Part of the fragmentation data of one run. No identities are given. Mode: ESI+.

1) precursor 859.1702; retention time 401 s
m/e|Height
225.034|17
299.052|13
300.048|11
355.061|30
356.060|17
357.048|17
359.023|27
360.020|27
361.016|26
415.032|19
416.030|21
417.027|20
857.191|12
859.170|1000

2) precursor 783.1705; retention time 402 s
m/e|Height
184.050|77
223.045|37
225.023|25
284.997|23
299.050|47
300.049|30
301.048|32
355.060|90
356.061|70
357.058|81
358.059|27
359.019|32
781.204|26
783.170|1000

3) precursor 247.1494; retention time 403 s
m/e|Height
107.027|86
120.048|86
124.056|1000
148.059|260
149.062|48
154.047|122
165.089|48

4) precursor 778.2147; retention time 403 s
m/e|Height
223.044|387
225.024|163
281.036|104
284.995|133
299.048|441
300.052|103
355.061|1000
356.060|366
357.057|247
359.018|327
361.017|97
371.091|149
429.081|250
431.079|88

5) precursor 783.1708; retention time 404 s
m/e|Height
184.050|101
223.043|22
299.049|41
300.050|20
301.045|26
355.061|61
356.062|46
357.061|84
359.019|35
361.015|25
430.081|26
431.078|35
781.197|27
783.171|1000

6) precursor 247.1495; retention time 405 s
m/e|Height
83.023|68
98.026|33
107.027|97
120.050|119
124.057|1000
125.060|53
148.060|200
154.047|89
165.089|97

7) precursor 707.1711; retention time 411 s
m/e|Height
223.045|89
225.036|48
284.995|69
299.049|99
300.050|55
301.047|75
355.060|153
356.060|125
357.058|208
358.058|53
359.019|62
360.018|50
361.017|87
707.170|1000

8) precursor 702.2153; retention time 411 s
m/e|Height
223.044|425
225.024|192
281.036|141
284.995|325
299.048|493
300.049|145
341.007|141
355.060|1000
356.060|349
357.058|193
359.019|465
360.019|155
371.092|214
429.082|207

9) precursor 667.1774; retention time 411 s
m/e|Height
73.008|118
149.018|209
167.030|210
225.024|275
239.077|267
284.995|216
299.047|182
341.006|300
355.060|271
356.060|123
359.018|1000
360.019|340
361.017|187
429.082|192

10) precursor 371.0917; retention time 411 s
m/e|Height
73.008|270
91.021|105
167.032|87
266.984|329
268.966|246
269.965|81
281.034|119
283.019|138
284.995|1000
285.999|213
286.993|184
299.048|426
300.050|93
303.007|111

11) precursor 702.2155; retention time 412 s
m/e|Height
223.044|415
225.024|206
281.036|151
284.995|323
299.048|500
300.049|135
341.007|149
355.059|1000
356.060|367
357.058|210
359.019|464
360.019|148
371.091|206
429.082|201

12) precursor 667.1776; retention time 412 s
m/e|Height
149.018|205
167.031|231
221.064|116
225.024|295
239.077|273
284.995|218
299.048|183
341.007|303
342.007|104
355.059|253
359.018|1000
360.019|346
361.016|192
429.082|200

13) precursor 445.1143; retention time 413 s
m/e|Height
73.008|324
147.038|227
149.018|577
167.031|655
207.012|118
225.023|771
226.024|141
324.975|199
341.006|357
342.007|125
342.987|272
359.018|1000
360.018|353
361.015|200

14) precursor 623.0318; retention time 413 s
m/e|Height
289.928|75
331.942|126
351.949|89
393.962|237
413.969|142
415.965|136
455.981|206
457.978|60
475.988|220
477.985|375
540.003|1000
541.006|91
558.014|315
623.031|862

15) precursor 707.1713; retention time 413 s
m/e|Height
223.044|104
284.996|69
299.049|110
300.049|59
301.046|84
355.060|156
356.061|124
357.058|205
358.058|57
359.019|73
360.019|62
361.017|98
431.080|56
707.171|1000

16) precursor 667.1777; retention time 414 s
m/e|Height
149.018|200
167.030|203
221.065|119
225.024|289
239.077|262
284.995|206
299.048|190
341.007|328
342.007|113
355.060|268
359.018|1000
360.019|355
361.016|189
429.082|185

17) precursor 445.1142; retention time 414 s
m/e|Height
73.008|313
91.022|136
147.038|247
149.017|670
167.031|732
207.011|140
225.024|792
226.025|186
324.974|217
341.007|384
342.988|284
359.018|1000
360.019|338
361.016|196

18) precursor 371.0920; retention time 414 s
m/e|Height
73.008|168
149.018|80
167.030|93
266.983|429
268.964|262
269.962|105
281.038|121
283.016|162
284.995|1000
285.996|198
286.992|125
299.048|413
300.047|86
303.005|105

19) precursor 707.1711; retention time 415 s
m/e|Height
223.044|94
284.995|74
286.993|58
299.049|103
300.049|65
301.046|84
355.060|146
356.061|119
357.058|189
358.058|53
359.019|69
361.017|92
431.081|50
707.171|1000

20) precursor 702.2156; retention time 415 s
m/e|Height
223.044|435
225.024|208
281.036|152
284.995|342
299.048|498
300.049|140
341.007|151
355.060|1000
356.061|365
357.058|196
359.018|461
360.019|153
371.092|208
429.082|207

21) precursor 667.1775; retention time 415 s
m/e|Height
73.008|115
149.018|200
167.030|241
221.064|107
225.024|270
239.077|287
284.995|223
299.048|196
341.007|297
355.060|245
359.019|1000
360.019|349
361.017|190
429.081|182

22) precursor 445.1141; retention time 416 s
m/e|Height
73.008|240
91.022|119
147.038|260
149.018|526
167.030|682
223.044|121
225.024|684
226.024|154
324.975|204
341.006|332
342.988|268
359.018|1000
360.018|360
361.016|222

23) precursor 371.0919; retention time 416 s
m/e|Height
73.008|191
149.018|100
167.031|110
266.983|435
267.985|89
268.964|266
281.038|87
283.017|203
284.995|1000
285.995|219
286.993|164
299.048|447
300.051|93
303.006|88

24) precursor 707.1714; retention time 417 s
m/e|Height
223.044|94
284.996|70
286.993|52
299.049|102
300.049|62
301.047|76
355.060|144
356.060|121
357.058|194
358.057|52
359.018|68
360.019|53
361.017|90
707.171|1000

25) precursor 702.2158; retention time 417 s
m/e|Height
223.044|438
225.024|206
281.036|154
284.995|341
299.048|516
300.049|137
341.007|156
355.060|1000
356.060|371
357.058|212
359.018|467
360.019|167
371.091|204
429.082|214

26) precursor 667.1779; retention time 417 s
m/e|Height
73.008|132
149.018|220
167.030|244
221.065|113
225.023|292
239.077|280
284.995|230
299.048|186
341.007|279
355.059|241
359.018|1000
360.019|335
361.016|186
429.082|163

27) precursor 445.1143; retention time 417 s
m/e|Height
73.008|321
91.022|152
147.038|229
149.018|636
167.030|655
207.011|153
225.023|843
226.025|162
341.006|356
342.008|137
342.988|298
359.018|1000
360.019|310
361.016|192

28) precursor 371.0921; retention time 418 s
m/e|Height
73.008|240
91.023|113
149.017|132
167.029|153
225.021|115
266.984|394
268.966|333
283.016|138
284.995|1000
285.995|224
286.991|264
299.050|422
301.047|109
303.010|116

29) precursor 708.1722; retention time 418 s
m/e|Height
223.044|49
284.995|41
285.996|41
286.994|46
299.048|60
300.049|49
301.046|73
355.060|61
356.059|107
357.058|135
358.058|97
360.020|51
361.017|61
708.171|1000

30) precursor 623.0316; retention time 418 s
m/e|Height
289.929|61
331.943|114
351.950|78
393.963|223
413.969|121
415.964|142
455.982|205
457.977|61
475.989|216
477.985|352
540.004|1000
541.006|94
558.014|306
623.032|948

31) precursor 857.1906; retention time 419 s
m/e|Height
223.045|72
224.044|25
225.027|27
225.042|28
284.996|28
299.047|61
300.050|42
355.059|111
356.060|81
357.057|73
359.020|36
429.083|35
431.080|39
857.190|1000

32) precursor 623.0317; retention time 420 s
m/e|Height
289.930|84
331.943|128
351.950|89
393.963|251
413.969|168
415.965|144
455.982|204
457.979|72
475.989|242
477.985|382
540.004|1000
541.007|104
558.016|343
623.031|918

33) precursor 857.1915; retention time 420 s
m/e|Height
223.044|66
224.043|27
225.029|25
299.049|67
300.048|37
301.047|29
355.061|132
356.061|98
357.057|91
359.016|37
360.020|26
429.079|33
431.082|36
857.190|1000

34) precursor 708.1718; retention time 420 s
m/e|Height
224.044|34
225.039|46
286.992|40
299.050|55
300.047|51
301.047|56
355.061|66
356.061|105
357.058|154
358.060|74
360.021|49
361.017|73
430.086|35
708.172|1000

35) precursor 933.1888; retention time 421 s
m/e|Height
223.047|29
299.051|24
355.059|69
356.061|32
357.042|44
359.022|74
360.019|24
361.020|30
371.090|25
416.028|27
417.029|21
767.484|47
931.212|94
933.190|1000

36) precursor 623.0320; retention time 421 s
m/e|Height
289.929|75
331.942|109
351.949|90
393.962|235
413.971|147
415.965|138
455.981|215
457.979|65
475.989|240
477.985|391
540.003|1000
541.006|100
558.015|317
623.032|830

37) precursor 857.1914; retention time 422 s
m/e|Height
223.045|56
284.995|25
299.050|51
300.050|35
355.060|126
356.059|81
357.057|89
358.058|28
359.018|34
361.017|27
429.083|36
430.082|31
431.081|46
857.190|1000

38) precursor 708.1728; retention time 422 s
m/e|Height
223.043|80
225.039|52
286.993|43
299.047|54
300.053|51
301.046|83
355.058|52
356.060|97
357.058|158
358.057|71
359.053|47
361.017|54
431.080|44
708.172|1000

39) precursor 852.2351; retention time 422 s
m/e|Height
223.044|374
224.045|102
225.025|100
284.996|142
299.048|353
300.049|109
355.060|1000
356.061|359
357.059|196
359.019|340
360.020|104
371.092|197
429.082|334
430.082|140

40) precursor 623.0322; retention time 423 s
m/e|Height
289.928|69
331.942|116
351.949|91
393.962|290
413.970|159
415.966|121
455.983|221
457.977|62
475.990|218
477.985|369
540.004|1000
541.006|90
558.015|331
623.032|948

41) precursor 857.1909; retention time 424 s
m/e|Height
223.045|51
284.994|29
299.050|41
301.047|31
355.058|138
356.061|79
357.057|112
359.021|41
361.016|25
429.081|32
430.083|38
431.078|43
855.223|34
857.191|1000

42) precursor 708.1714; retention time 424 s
m/e|Height
223.043|41
225.039|48
300.049|89
301.047|84
355.058|54
356.061|119
357.061|96
358.059|71
359.016|55
361.018|94
495.265|48
537.479|54
607.394|49
708.173|1000

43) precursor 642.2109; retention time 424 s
m/e|Height
223.044|198
225.025|160
237.061|879
238.061|207
281.037|127
284.995|402
299.048|542
300.051|146
355.059|1000
356.061|365
357.058|251
359.019|259
371.093|139
429.082|103

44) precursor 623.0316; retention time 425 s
m/e|Height
289.929|81
331.942|134
351.949|91
393.962|256
413.969|156
415.966|149
455.982|225
457.978|68
475.989|238
477.985|411
540.003|1000
541.007|85
558.015|325
623.031|841

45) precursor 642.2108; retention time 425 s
m/e|Height
223.044|262
225.023|185
237.061|847
238.063|182
281.037|151
284.995|434
285.996|118
299.048|491
300.049|167
355.060|1000
356.059|404
357.058|183
359.016|246
371.092|136

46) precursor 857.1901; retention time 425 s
m/e|Height
223.044|74
281.035|30
284.996|42
299.046|79
300.052|43
355.064|62
356.061|83
357.057|91
358.054|38
360.025|47
429.078|28
430.086|75
855.215|144
857.192|1000

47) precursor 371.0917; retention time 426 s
m/e|Height
73.008|172
169.011|99
266.982|407
267.982|92
268.966|229
281.037|138
283.015|120
284.997|1000
285.996|263
286.995|122
299.048|304
300.049|115
301.048|105
368.419|129

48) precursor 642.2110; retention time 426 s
m/e|Height
223.044|254
225.024|178
237.061|847
238.062|208
266.983|127
281.037|135
284.995|451
299.048|524
300.049|158
355.060|1000
356.060|376
357.057|199
359.018|245
371.091|128

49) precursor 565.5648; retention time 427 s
m/e|Height
281.281|190
282.264|950
283.268|209
284.275|58
299.291|207
300.295|47
309.314|217
310.298|1000
311.301|211
327.324|207
328.328|57
565.566|55

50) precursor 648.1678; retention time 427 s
m/e|Height
225.041|141
237.062|312
238.062|209
239.060|250
286.994|132
299.048|141
300.049|169
301.046|206
355.059|161
356.060|275
357.058|460
358.059|346
361.017|135
648.166|1000

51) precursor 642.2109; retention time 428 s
m/e|Height
223.045|248
225.024|198
237.061|1000
238.063|217
266.983|138
281.036|178
284.995|465
299.049|607
300.048|183
355.060|992
356.060|383
357.058|221
359.019|306
371.092|144

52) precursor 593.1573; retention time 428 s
m/e|Height
73.009|245
149.017|244
167.031|246
239.077|455
266.982|260
281.037|264
284.996|881
285.996|221
299.048|814
300.049|250
310.298|233
355.060|1000
356.061|331
418.989|330

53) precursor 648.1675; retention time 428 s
m/e|Height
237.061|296
238.062|398
239.060|420
286.993|174
299.051|202
300.049|239
301.046|296
356.061|270
357.058|690
358.060|310
359.055|172
361.018|240
362.014|177
648.167|1000

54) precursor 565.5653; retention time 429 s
m/e|Height
281.280|197
282.265|1000
283.269|176
299.291|211
300.295|42
309.314|130
310.298|987
311.301|214
312.305|37
327.325|222
328.327|46
565.567|52

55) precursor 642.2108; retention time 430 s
m/e|Height
223.044|281
225.024|199
237.061|968
238.062|229
281.036|154
284.995|479
285.996|128
299.048|627
300.049|170
355.060|1000
356.060|429
357.057|226
359.018|308
371.092|125

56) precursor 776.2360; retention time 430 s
m/e|Height
223.044|331
225.025|132
281.036|129
284.995|238
299.048|466
300.050|116
341.006|116
355.060|1000
356.060|370
357.058|241
359.018|374
360.019|135
371.092|305
429.082|229

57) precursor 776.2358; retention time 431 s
m/e|Height
223.044|311
225.024|134
281.037|148
284.996|262
299.048|492
300.049|140
341.007|121
355.060|1000
356.060|370
357.058|218
359.018|400
360.019|145
371.091|274
429.082|205

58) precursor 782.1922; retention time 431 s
m/e|Height
223.044|105
284.996|76
299.049|124
300.050|79
301.047|117
355.060|170
356.060|175
357.058|262
358.058|141
359.019|77
360.019|80
361.017|106
373.090|71
782.192|1000

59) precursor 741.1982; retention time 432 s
m/e|Height
149.018|304
167.031|300
225.024|227
239.077|282
281.036|319
299.048|1000
300.049|286
301.047|163
341.007|151
344.966|151
355.060|182
359.019|542
360.019|184
415.029|224

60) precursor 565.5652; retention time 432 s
m/e|Height
281.281|157
282.264|1000
283.268|169
299.292|224
300.297|40
309.314|148
310.298|940
311.301|260
312.307|31
327.326|227
328.330|57
565.566|34

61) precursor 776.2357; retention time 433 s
m/e|Height
223.044|294
225.024|134
281.036|155
284.995|270
299.049|472
300.049|130
341.007|130
355.060|1000
356.060|376
357.058|213
359.019|395
360.019|133
371.091|260
429.082|197

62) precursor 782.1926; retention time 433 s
m/e|Height
223.044|107
284.995|95
299.049|141
300.050|101
301.047|113
355.060|187
356.061|205
357.058|294
358.059|148
359.019|86
360.020|72
361.017|118
373.089|70
782.192|1000

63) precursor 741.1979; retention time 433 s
m/e|Height
149.018|305
167.031|304
225.024|218
239.077|268
281.036|312
299.048|1000
300.049|266
301.047|153
341.007|149
344.966|166
355.060|176
359.018|531
360.019|173
415.029|236

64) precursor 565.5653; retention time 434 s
m/e|Height
281.281|180
282.265|972
283.268|202
299.291|138
300.293|50
309.314|176
310.298|1000
311.301|260
327.326|175
328.328|59
565.562|48

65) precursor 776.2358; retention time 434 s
m/e|Height
223.044|301
225.025|134
281.036|167
284.996|265
299.048|490
300.049|136
341.007|142
355.060|1000
356.061|367
357.058|214
359.019|395
360.019|136
371.092|269
429.082|192

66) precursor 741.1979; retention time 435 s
m/e|Height
149.018|285
167.031|290
225.024|216
239.077|275
281.036|314
299.048|1000
300.049|273
301.047|156
341.007|166
344.966|159
355.060|187
359.018|507
360.019|179
415.029|246

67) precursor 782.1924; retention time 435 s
m/e|Height
223.045|84
284.995|68
299.049|115
300.049|84
301.047|94
355.060|160
356.060|172
357.058|238
358.058|124
359.019|69
360.019|71
361.017|97
373.090|62
782.192|1000

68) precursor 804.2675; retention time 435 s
m/e|Height
149.019|302
167.030|409
225.024|422
239.077|468
281.037|294
299.049|1000
300.049|387
355.059|428
359.019|755
360.021|279
467.098|533
541.117|740
542.117|349
543.118|302

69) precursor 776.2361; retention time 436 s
m/e|Height
223.044|306
225.025|139
281.037|168
284.996|271
299.049|483
300.049|131
341.007|146
355.060|1000
356.061|366
357.058|215
359.019|407
360.019|133
371.092|251
429.082|187

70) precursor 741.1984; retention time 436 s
m/e|Height
149.018|331
167.031|319
225.024|235
239.077|280
281.036|322
299.048|1000
300.049|285
301.046|158
341.007|164
344.966|171
355.059|179
359.018|526
360.019|180
415.029|239

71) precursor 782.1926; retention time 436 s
m/e|Height
223.044|103
284.995|84
299.049|143
300.049|98
301.047|131
355.060|195
356.061|207
357.058|305
358.058|154
359.019|92
360.019|78
361.017|124
373.090|83
782.193|1000

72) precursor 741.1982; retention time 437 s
m/e|Height
149.018|311
167.031|301
225.024|214
239.077|280
281.036|316
299.048|1000
300.049|281
301.046|146
341.007|165
344.966|180
355.060|175
359.019|505
360.019|172
415.030|226

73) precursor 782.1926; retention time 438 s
m/e|Height
223.045|72
284.995|61
299.049|102
300.050|77
301.047|90
355.060|155
356.061|155
357.058|221
358.059|105
359.019|67
360.019|60
361.017|91
373.090|56
782.192|1000

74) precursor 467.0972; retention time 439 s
m/e|Height
167.031|50
224.050|27
225.026|70
226.025|54
299.049|25
300.055|27
301.044|33
467.095|1000

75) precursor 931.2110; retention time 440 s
m/e|Height
223.045|104
224.045|50
299.048|116
300.050|54
355.061|242
356.062|187
357.058|123
359.018|73
360.019|50
371.091|42
429.081|68
430.082|62
431.080|71
931.210|1000

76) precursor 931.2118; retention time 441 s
m/e|Height
223.045|90
224.045|46
299.048|110
300.049|52
301.046|44
355.060|244
356.061|174
357.057|141
359.018|71
360.020|47
429.083|81
430.082|72
431.081|77
931.210|1000

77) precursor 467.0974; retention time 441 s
m/e|Height
207.009|26
223.042|25
224.048|39
225.020|44
226.024|36
227.014|36
237.091|45
299.050|46
300.048|27
301.045|63
465.221|27
467.095|1000

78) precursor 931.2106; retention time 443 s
m/e|Height
223.044|109
299.049|100
300.051|46
355.060|272
356.059|158
357.057|148
358.057|43
359.017|79
360.018|50
371.092|55
429.083|77
430.083|68
431.079|58
931.209|1000

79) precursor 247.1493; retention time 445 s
m/e|Height
107.028|54
120.050|120
124.056|1000
125.060|40
148.060|302
154.046|70
165.089|65

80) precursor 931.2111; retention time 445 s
m/e|Height
223.044|91
225.024|57
299.051|106
355.060|280
356.061|134
357.059|142
359.019|59
371.092|82
373.082|55
429.081|96
430.086|108
431.079|98
929.243|54
931.212|1000

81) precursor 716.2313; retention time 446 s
m/e|Height
223.044|215
225.024|183
237.061|932
238.063|241
284.995|372
299.048|494
341.006|145
355.060|1000
356.061|403
357.059|192
359.019|645
360.019|186
371.092|224
429.082|302

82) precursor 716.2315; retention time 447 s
m/e|Height
223.044|189
225.024|173
237.061|907
238.063|198
284.995|370
299.048|455
341.007|143
355.060|1000
356.061|329
357.058|220
359.019|558
360.020|187
371.091|207
429.082|296

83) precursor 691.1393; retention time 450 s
m/e|Height
223.044|211
224.043|87
225.027|111
281.033|66
284.996|68
299.048|239
300.048|104
301.048|166
355.059|188
356.060|139
357.058|294
358.061|70
373.094|66
691.139|1000

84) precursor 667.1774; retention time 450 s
m/e|Height
149.018|229
167.031|319
221.066|166
225.023|286
239.079|336
284.995|296
299.047|269
341.006|321
355.059|380
356.060|148
359.018|1000
360.019|327
361.018|187
429.083|191

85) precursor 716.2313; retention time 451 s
m/e|Height
223.044|223
225.024|173
237.061|950
238.062|221
284.995|342
299.048|467
341.007|168
355.060|1000
356.061|365
357.058|212
359.018|559
360.019|190
371.091|209
429.082|290

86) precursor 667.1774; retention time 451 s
m/e|Height
73.009|140
149.018|246
167.031|362
225.024|422
239.078|264
284.995|268
299.047|299
341.007|385
355.060|450
356.061|148
359.020|1000
360.018|416
361.017|192
429.083|190

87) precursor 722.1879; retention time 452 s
m/e|Height
237.062|763
238.062|647
239.060|657
299.049|367
300.050|338
301.045|322
355.060|480
356.061|548
357.057|1000
358.058|569
360.018|301
361.017|520
362.017|373
722.188|899

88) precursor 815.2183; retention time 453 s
m/e|Height
149.018|164
167.031|223
221.065|163
225.023|197
239.077|443
281.036|152
284.995|260
299.048|651
300.049|141
355.060|1000
356.060|417
357.057|159
359.018|261
415.027|164

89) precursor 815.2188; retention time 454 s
m/e|Height
149.018|216
167.031|256
221.065|191
225.024|241
239.077|510
281.036|166
284.994|298
299.048|681
300.050|220
355.060|1000
356.060|377
357.058|198
359.019|289
415.028|146

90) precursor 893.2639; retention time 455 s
m/e|Height
167.031|115
223.045|151
239.077|143
284.996|158
299.048|362
300.048|98
355.060|1000
356.060|334
357.058|185
359.018|338
360.020|112
371.092|194
429.082|236
430.082|89

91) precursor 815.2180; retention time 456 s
m/e|Height
149.018|188
167.031|222
221.065|171
225.024|216
239.077|452
281.036|181
284.995|275
299.048|690
300.048|178
355.060|1000
356.060|358
357.058|209
359.019|308
415.030|164

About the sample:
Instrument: impact HD
Sample: run type: pooled QC
Data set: Human Skin Microbiome Isolates
